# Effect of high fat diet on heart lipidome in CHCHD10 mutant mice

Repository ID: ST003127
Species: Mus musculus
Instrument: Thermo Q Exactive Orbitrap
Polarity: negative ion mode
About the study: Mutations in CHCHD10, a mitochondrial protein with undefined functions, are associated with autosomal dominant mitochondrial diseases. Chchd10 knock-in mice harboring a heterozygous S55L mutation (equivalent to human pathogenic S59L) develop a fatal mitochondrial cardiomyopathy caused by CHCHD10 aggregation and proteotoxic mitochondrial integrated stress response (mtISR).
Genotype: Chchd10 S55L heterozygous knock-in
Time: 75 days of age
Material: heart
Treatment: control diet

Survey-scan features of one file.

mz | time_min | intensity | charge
772.5139 | 12.98 | 4.8e4 | 1
922.5620 | 13.02 | 4.8e5 | 1
887.5071 | 13.02 | 2.0e5 | 1
904.4976 | 13.02 | 9.2e4 | 1
990.5493 | 13.02 | 7.7e4 | 1
939.5511 | 13.02 | 4.6e4 | 1
717.4722 | 13.04 | 5.5e4 | 1
857.5196 | 13.06 | 2.2e5 | 1
955.4944 | 13.06 | 6.5e4 | 1
845.5353 | 13.08 | 1.0e5 | 1
925.5228 | 13.10 | 5.3e5 | 1
947.5047 | 13.10 | 1.2e5 | 1
619.4813 | 13.10 | 7.1e4 | -
1167.7022 | 13.16 | 2.8e5 | 1
1235.6878 | 13.16 | 5.2e4 | -
574.4517 | 13.18 | 1.1e5 | -
798.5303 | 13.20 | 8.8e4 | 1
719.4881 | 13.22 | 8.7e4 | 1
1236.6874 | 13.22 | 6.7e4 | 1
907.5377 | 13.24 | 6.2e4 | 1
865.5366 | 13.24 | 5.1e4 | 1
1219.6944 | 13.26 | 1.4e5 | 1
743.4881 | 13.26 | 1.2e5 | 1
916.5339 | 13.26 | 8.5e4 | 1
604.4625 | 13.26 | 4.3e4 | 1
761.5462 | 13.28 | 6.5e4 | 1
869.5356 | 13.28 | 5.8e4 | 1
1287.6817 | 13.28 | 5.2e4 | 1
917.4814 | 13.34 | 5.9e4 | 2
852.4813 | 13.34 | 4.2e4 | -
856.5146 | 13.40 | 1.3e5 | -
813.4910 | 13.46 | 1.8e5 | 1
830.4798 | 13.46 | 8.2e4 | -
881.4796 | 13.46 | 6.3e4 | 1
1193.7173 | 13.46 | 5.1e4 | 1
822.5309 | 13.48 | 5.9e5 | 1
821.5348 | 13.48 | 1.6e5 | -
890.5181 | 13.48 | 1.1e5 | 1
618.4777 | 13.48 | 7.8e4 | 1
839.5205 | 13.48 | 6.0e4 | -
880.4960 | 13.54 | 4.8e4 | -
1245.7096 | 13.54 | 4.3e4 | 1
1177.7222 | 13.56 | 2.4e5 | 1
863.5065 | 13.56 | 9.4e4 | 1
734.4771 | 13.56 | 4.7e4 | 1
931.4932 | 13.58 | 5.2e4 | -
1464.7999 | 13.58 | 4.5e4 | 1
904.5120 | 13.60 | 8.9e4 | 1
1542.8161 | 13.60 | 5.7e4 | 1
1474.8278 | 13.62 | 2.9e5 | 1
966.5484 | 13.62 | 2.5e5 | 1
915.5511 | 13.62 | 1.4e5 | -
1034.5359 | 13.62 | 9.5e4 | 1
888.5329 | 13.62 | 6.5e4 | 1
1491.8194 | 13.62 | 4.4e4 | 1
883.5313 | 13.64 | 5.2e5 | 1
652.4563 | 13.64 | 1.3e5 | 1
892.5328 | 13.64 | 1.2e5 | 1
841.5361 | 13.64 | 7.1e4 | 1
983.5370 | 13.64 | 6.1e4 | -
960.5200 | 13.64 | 4.8e4 | 1
956.5191 | 13.64 | 4.8e4 | 1
784.4927 | 13.66 | 2.4e5 | 1
901.5419 | 13.70 | 1.3e5 | 1
769.5029 | 13.72 | 5.7e5 | 1
916.5312 | 13.72 | 1.8e5 | 1
949.5067 | 13.72 | 1.7e5 | 1
984.5206 | 13.72 | 7.5e4 | 1
837.4897 | 13.72 | 7.5e4 | -
966.4954 | 13.72 | 7.2e4 | 1
1017.4942 | 13.72 | 6.9e4 | 1
838.5203 | 13.72 | 4.2e4 | -
665.2971 | 13.78 | 4.3e4 | 2
834.5084 | 13.80 | 2.0e5 | 1
787.5228 | 13.80 | 1.0e5 | 1
924.5760 | 13.80 | 6.3e4 | 1
736.5252 | 13.80 | 6.0e4 | 1
855.5112 | 13.80 | 4.2e4 | -
1331.5999 | 13.82 | 8.9e4 | 1
743.4886 | 13.82 | 7.6e4 | 1
722.4983 | 13.84 | 1.0e5 | 1
975.5238 | 13.86 | 8.5e4 | -
630.4775 | 13.86 | 4.5e4 | 1
901.4759 | 13.94 | 1.7e5 | 1
975.4793 | 13.94 | 1.5e5 | 1
855.4765 | 13.94 | 1.2e5 | -
969.4628 | 13.94 | 1.1e5 | 1
1544.0410 | 13.94 | 1.1e5 | 1
632.4934 | 13.94 | 6.7e4 | 1
1037.4507 | 13.94 | 6.4e4 | 1
991.4530 | 13.94 | 5.4e4 | -
1043.4653 | 13.94 | 4.8e4 | 1
919.4486 | 13.94 | 4.6e4 | -
856.4958 | 13.96 | 5.8e5 | 1
907.4931 | 13.96 | 4.1e5 | 1
924.4824 | 13.96 | 1.6e5 | 1
870.4353 | 13.96 | 1.0e5 | -
871.4405 | 13.96 | 9.3e4 | -
923.4653 | 13.96 | 8.4e4 | -
912.4457 | 13.96 | 6.7e4 | -
